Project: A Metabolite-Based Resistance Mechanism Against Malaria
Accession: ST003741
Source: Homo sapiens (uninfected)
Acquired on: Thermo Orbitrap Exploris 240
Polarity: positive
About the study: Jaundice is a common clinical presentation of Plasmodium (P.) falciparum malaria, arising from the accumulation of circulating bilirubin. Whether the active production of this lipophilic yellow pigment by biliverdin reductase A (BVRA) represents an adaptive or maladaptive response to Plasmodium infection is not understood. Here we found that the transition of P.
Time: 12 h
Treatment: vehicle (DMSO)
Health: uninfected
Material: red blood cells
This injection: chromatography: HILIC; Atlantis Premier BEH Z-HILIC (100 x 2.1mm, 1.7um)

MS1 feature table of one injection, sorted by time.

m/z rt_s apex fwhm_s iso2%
277.1044 85 2.8e5 4 -
261.1304 85 2.7e5 4 -
391.1493 85 2.6e5 8 -
167.1540 85 2.6e5 10 -
619.1628 85 1.7e5 7 -
328.2131 85 1.0e5 5 -
456.3312 85 6.4e4 5 -
182.1900 86 1.1e5 10 -
230.2474 86 6.5e4 7 -
212.1489 87 5.8e5 4 -
217.1042 87 5.1e5 4 -
284.1870 87 4.9e5 4 -
68.4643 87 4.8e5 4 -
233.0782 87 3.9e5 5 -
133.0856 87 1.8e5 4 -
89.0595 87 1.7e5 5 -
177.1118 87 1.4e5 4 -
283.1905 87 1.1e5 6 -
261.1112 87 8.8e4 4 -
277.0851 87 6.9e4 4 -
68.5755 87 1.4e5 11 -
556.4410 87 8.7e4 103 -
697.2109 89 1.6e5 6 -
288.2165 89 1.5e5 5 -
394.3523 89 1.2e5 231 -
690.1082 90 1.2e5 24 53
77.1326 90 1.2e5 4 -
526.4304 90 1.1e5 193 -
404.3111 90 7.8e4 6 -
700.1366 91 6.0e5 11 10
186.2213 91 4.1e5 9 -
76.0391 91 3.6e5 24 -
669.1785 91 2.5e5 10 33
661.2332 91 1.8e5 8 -
482.4043 91 1.4e5 226 -
341.2428 91 1.1e5 9 -
223.9433 91 8.8e4 6 -
68.2427 91 8.4e4 7 -
803.2957 91 7.2e4 7 -
698.0900 91 6.6e4 9 -
286.2009 92 3.7e5 3 -
363.1182 92 2.4e5 5 -
274.2009 92 2.2e5 4 -
227.2114 92 1.8e5 5 -
301.9571 92 1.3e5 8 -
468.3886 92 1.2e5 249 -
407.1441 92 1.1e5 5 -
68.4634 92 1.1e5 29 -
154.0450 92 8.2e4 6 -
655.2070 92 8.0e4 8 -
675.2122 92 7.0e4 13 -
420.3313 92 6.4e4 141 -
738.2233 93 6.2e5 4 -
343.2949 93 5.9e5 3 -
480.3438 93 5.8e5 4 -
173.0781 93 5.4e5 4 -
159.0307 93 5.2e5 3 -
202.1798 93 5.0e5 3 -
218.2110 93 4.9e5 4 -
298.0963 93 4.6e5 3 -
301.1178 93 4.1e5 3 -
168.1228 93 3.9e5 4 -
243.2063 93 3.7e5 3 -
77.1326 93 3.7e5 4 -
331.1284 93 3.7e5 3 -
120.0475 93 3.4e5 4 -
189.0520 93 2.9e5 3 -
379.1493 93 2.7e5 4 -
227.1750 93 2.6e5 4 -
316.2112 93 2.0e5 4 -
697.1886 93 2.0e5 4 -
375.1543 93 1.9e5 3 -
508.3383 93 1.9e5 4 -
139.1227 93 1.8e5 4 -
62.0183 93 1.8e5 4 -
90.0547 93 1.7e5 255 -
371.3263 93 1.6e5 3 -
198.0758 93 1.6e5 3 -
534.2945 93 1.4e5 4 -
395.1440 93 1.3e5 5 -
166.0859 93 1.2e5 5 -
170.0808 93 1.2e5 3 -
219.1740 93 1.0e5 3 -
552.4008 93 9.7e4 6 -
363.1543 93 9.1e4 3 -
185.1645 93 8.7e4 5 -
288.2529 93 8.7e4 5 -
77.2441 93 8.5e4 6 -
187.1260 93 7.7e4 7 -
272.1854 93 7.4e4 7 -
229.1907 93 6.6e4 5 -
298.2736 93 6.4e4 16 -
482.3230 94 5.0e5 4 -
510.3543 94 4.9e5 4 -
482.3595 94 3.8e5 4 -
171.1489 94 3.2e5 33 -
494.3230 94 2.5e5 4 -
518.3217 94 2.4e5 5 -
487.3514 94 1.9e5 5 -
660.2124 94 1.0e5 6 -
128.1431 95 3.4e5 4 -
706.2185 95 1.5e5 12 -
94.0319 95 1.1e5 11 -
720.2337 95 7.6e4 11 -
178.1223 95 6.7e4 6 -
184.1692 96 5.2e5 4 -
616.2020 96 1.6e5 16 -
661.1734 96 8.0e4 18 -
139.0498 97 3.5e5 3 -
651.1443 97 2.9e5 38 34
146.1537 98 2.0e5 5 -
194.1171 98 2.0e5 6 -
674.1341 98 1.1e5 24 -
346.2218 98 6.7e4 6 -
293.1491 99 2.1e5 5 -
306.1477 99 6.8e4 6 -
121.0394 99 3.2e5 5 -
334.2219 99 1.5e5 6 -
84.0805 99 1.4e5 21 -
180.1380 99 6.7e4 6 -
223.1073 100 9.1e4 4 -
183.0761 100 8.8e4 6 -
188.1642 101 8.4e4 7 -
835.2855 103 8.2e4 8 -
102.1275 104 5.3e5 9 -
122.0962 104 1.1e5 199 -
184.9852 106 2.5e5 21 -
88.1119 106 8.7e4 8 -
172.1329 107 2.4e5 53 -
168.0604 107 7.0e4 9 -
118.1224 109 1.0e5 9 -
200.0914 109 6.4e4 9 -
783.2334 110 3.3e5 15 14
190.0471 110 7.0e4 14 -
293.1491 111 1.9e5 7 -
212.0721 111 1.9e5 15 -
266.1131 112 7.3e4 24 -
377.1337 112 6.8e4 12 -
184.0965 113 1.7e5 12 -
130.1588 113 2.1e5 4 -
168.0614 113 7.4e4 9 -
180.0807 114 5.7e5 8 -
171.1488 114 2.8e5 4 -
81.0168 115 5.3e5 5 -
194.1172 115 2.1e5 18 -
314.1804 116 1.3e5 13 -
176.0736 117 6.0e5 11 6
171.1489 117 2.9e5 36 -
230.0954 117 1.1e5 7 -
180.0808 118 5.8e5 9 5
266.1383 120 1.3e5 12 -
160.1078 123 1.0e5 7 -
322.1426 123 7.0e4 11 -
116.1068 123 6.7e4 14 -
244.1540 124 2.4e5 15 -
68.4644 126 3.7e5 28 -
211.0822 126 1.2e5 9 -
380.2555 126 9.4e4 16 -
353.0472 126 9.5e4 8 -
692.1844 127 1.2e5 7 -
97.0758 128 4.5e5 15 -
274.1390 129 8.5e4 11 -
100.1118 131 1.5e5 73 -
382.2711 132 7.1e4 21 -
298.1855 132 6.7e4 29 -
171.0842 133 3.0e5 6 -
243.0906 134 3.4e5 6 -
194.1172 134 2.2e5 23 -
348.1071 134 6.9e4 11 -
347.1231 136 2.3e5 10 -
120.0653 136 1.2e5 11 -
152.0703 137 2.1e5 17 -
136.0615 137 1.5e5 20 -
242.1747 137 7.7e4 15 -
281.1046 138 2.2e5 13 33
287.1538 141 8.5e4 94 -
393.3383 142 1.1e5 15 -
192.1591 143 1.7e5 17 -
130.1588 144 2.3e5 32 -
208.1329 147 1.9e5 14 -
200.0849 150 2.3e5 10 -
181.0094 151 8.5e4 12 -
246.2060 151 7.8e4 16 -
83.0602 151 3.0e5 63 -
134.1174 151 2.8e5 6 -
81.0168 151 1.6e5 28 -
196.9833 151 7.9e4 9 -
194.1172 152 2.1e5 13 -
90.0911 152 9.8e4 92 -
160.0245 154 7.0e4 18 -
296.0628 154 6.4e4 14 -
119.1258 155 2.5e5 16 -
465.0415 155 8.3e4 12 -
111.0914 156 2.2e5 4 -
311.0396 156 1.2e5 17 -
231.0835 156 7.3e4 11 -
752.2135 157 4.9e5 15 12
258.9525 157 1.4e5 14 -
265.1179 157 1.1e5 17 -
195.0985 158 1.2e5 16 -
83.0602 159 3.4e5 31 -
251.1386 159 3.1e5 14 -
375.0088 159 9.5e4 16 -
277.1041 159 9.4e4 18 -
274.0810 159 8.9e4 10 -
274.9265 159 6.5e4 16 -
86.0962 161 1.1e5 38 -
162.1293 161 9.4e4 17 -
76.0391 162 2.5e5 17 -
137.0530 162 7.5e4 7 -
137.0676 162 6.6e4 5 -
137.0494 163 3.4e5 7 -
158.1536 163 2.0e5 18 -
183.1066 163 8.8e4 19 -
337.1323 163 2.6e5 17 -
137.0505 163 1.2e5 12 -
234.1504 163 1.1e5 11 -
94.0649 164 4.9e5 14 -
160.1136 164 1.1e5 11 -
226.1005 166 2.6e5 17 -
130.1588 168 2.5e5 30 -
76.0391 169 2.4e5 7 -
68.4644 172 1.7e5 24 -
651.1443 172 1.1e5 18 33
163.1227 173 2.1e5 18 -
194.1172 174 1.9e5 17 -
184.9852 175 2.7e5 67 -
200.0849 176 3.3e5 9 8
76.0391 176 2.5e5 4 -
189.0736 177 3.4e5 6 -
247.1313 177 8.4e4 16 -
172.1329 178 2.6e5 37 -
167.0924 178 1.5e5 23 -
194.1172 179 1.8e5 6 -
214.1183 179 6.6e4 17 -
247.1347 180 2.6e5 7 -
247.1296 180 9.1e4 6 -
248.1412 181 3.1e5 6 -
171.1489 181 3.1e5 36 -
170.0597 181 7.2e4 16 -
246.1868 182 1.6e5 18 -
168.0653 182 1.2e5 39 -
276.1800 183 2.1e5 21 -
493.2802 183 1.4e5 10 -
61.7863 183 8.6e4 16 -
261.1228 183 8.0e4 18 -
862.3118 184 1.5e5 14 -
305.1967 185 2.7e5 16 -
285.0995 185 1.9e5 15 -
130.0643 185 7.2e4 7 -
174.1486 185 7.2e4 28 -
245.1281 186 3.7e5 16 11
248.1412 186 2.8e5 9 -
269.1256 186 2.8e5 15 -
201.1383 186 2.5e5 14 -
144.9819 186 1.9e5 50 -
285.1204 186 8.1e4 27 -
291.1334 186 8.1e4 13 -
247.1578 186 7.0e4 8 -
247.1371 187 3.1e5 12 -
218.1300 187 1.9e5 10 -
146.9801 187 9.5e4 58 -
291.1810 187 9.2e4 16 -
218.1279 187 8.2e4 8 -
102.1275 189 1.8e5 21 -
130.1588 190 2.9e5 23 -
61.0476 190 1.8e5 193 -
360.2023 190 8.0e4 8 -
240.1016 191 1.0e5 19 -
73.0759 192 6.7e4 16 -
76.0391 193 2.7e5 17 -
219.1356 193 1.5e5 20 -
85.0283 193 6.8e4 19 -
195.1224 194 4.1e5 24 -
84.0806 195 1.5e5 100 -
318.1477 195 6.5e4 20 -
218.1452 196 3.4e5 20 92
218.1327 196 3.0e5 5 -
171.1489 197 2.8e5 8 -
185.1282 197 9.7e4 21 -
76.0391 198 2.5e5 6 -
172.1329 200 2.3e5 12 -
374.3007 200 8.9e4 24 -
61.0840 200 7.0e4 16 -
60.0806 201 3.6e5 12 -
194.1172 201 2.0e5 7 -
118.0860 202 2.6e5 68 -
171.1489 203 2.9e5 33 -
130.1588 204 2.4e5 18 -
375.3211 205 1.0e5 47 -
190.1071 207 5.3e5 13 -
708.5101 207 1.2e5 32 -
76.0391 209 2.5e5 7 -
224.1641 209 7.4e4 19 -
195.1224 212 3.3e5 9 -
83.0602 212 2.4e5 18 -
147.1174 214 2.2e5 27 -
84.0806 214 1.4e5 35 -
76.0392 215 2.6e5 11 -
104.1209 215 1.1e5 8 -
104.0918 215 9.1e4 7 -
104.0789 215 7.9e4 7 -
192.1206 217 7.0e4 15 -
279.1335 218 7.6e4 21 -
207.2064 219 7.6e4 12 -
105.1038 220 4.6e5 19 -
237.0463 220 9.8e4 67 -
105.1087 222 1.5e5 6 -
123.0551 223 2.4e5 149 -
570.4565 225 8.5e4 191 -
76.0391 226 2.3e5 6 -
104.1210 226 1.5e5 9 -
104.1127 226 1.4e5 6 -
104.0924 226 1.3e5 6 -
276.1008 226 8.8e4 24 -
195.1224 227 3.0e5 8 -
284.2063 227 1.3e5 29 -
104.1352 227 6.8e4 11 -
104.1097 228 3.9e5 12 -
186.1485 228 3.8e5 6 -
104.1119 228 1.6e5 12 -
130.0972 230 9.1e4 20 -
104.0934 230 7.8e4 10 -
214.1434 233 1.4e5 18 -
194.1172 236 1.9e5 18 -
160.1279 237 8.3e4 6 -
171.1489 238 2.6e5 9 -
174.1485 239 7.5e4 32 -
137.0455 240 3.0e5 8 -
160.1282 241 1.0e5 8 -
198.1486 241 7.8e4 103 -
101.0595 242 2.3e5 34 -
206.1206 243 1.1e5 26 -
137.0456 244 3.3e5 4 -
171.1489 244 2.6e5 19 -
281.1491 244 1.0e5 23 -
130.1588 247 2.3e5 4 -
162.1372 248 8.2e4 31 -
180.1016 249 8.7e4 25 -
152.1180 250 7.2e4 37 -
375.3212 251 2.5e5 14 -
127.0725 251 2.1e5 14 -
201.9754 251 1.8e5 12 -
291.0696 251 1.7e5 20 -
651.1445 251 1.2e5 15 34
137.0456 252 4.7e5 13 -
269.0877 252 4.3e5 19 -
374.3008 252 3.3e5 12 -
118.0860 252 2.9e5 36 -
144.9819 252 2.0e5 148 -
307.0435 252 1.5e5 19 -
287.1538 252 9.5e4 51 -
313.1251 252 8.6e4 8 -
259.1226 252 8.1e4 40 -
160.1355 253 2.4e5 5 -
160.1384 253 7.0e4 8 -
203.9708 253 6.4e4 14 -
273.1383 255 1.6e5 48 -
393.3385 255 1.3e5 26 -
84.0806 256 1.3e5 42 -
90.0911 259 4.8e5 6 -
194.1173 260 1.9e5 21 -
83.0602 261 2.5e5 65 -
365.1272 262 1.2e5 47 -
76.0392 264 2.4e5 26 -
194.1172 267 1.7e5 4 -
130.1588 269 2.5e5 28 -
72.0806 274 1.4e5 32 -
195.1224 275 4.6e5 58 -
260.1236 275 9.2e4 19 -
194.1172 276 1.8e5 8 -
113.1071 276 1.4e5 47 -
118.0860 277 2.9e5 13 -
155.0537 277 1.3e5 11 -
111.0915 278 2.9e5 121 -
707.4897 278 9.2e4 69 -
111.0551 278 7.4e4 62 -
171.0276 280 8.8e4 13 -
139.1188 281 2.1e5 6 -
205.1197 281 1.4e5 7 -
382.1789 281 9.4e4 23 -
186.1486 282 2.6e5 11 -
246.0903 283 2.7e5 20 -
79.0210 284 5.7e5 6 -
172.1329 284 3.1e5 56 -
174.0382 284 1.5e5 5 -
190.0123 285 4.5e5 4 -
139.1188 286 5.2e5 5 -
106.0860 286 3.5e5 4 -
205.1197 286 3.1e5 6 -
118.0861 286 3.0e5 30 -
100.1119 286 1.3e5 63 -
174.0382 287 2.6e5 4 -
167.0831 287 6.5e4 8 -
281.1491 288 2.3e5 15 -
782.2573 288 1.6e5 17 -
495.3420 288 1.0e5 17 -
172.1006 288 6.4e4 14 -
79.0211 289 5.3e5 7 -
387.0843 289 7.9e4 15 -
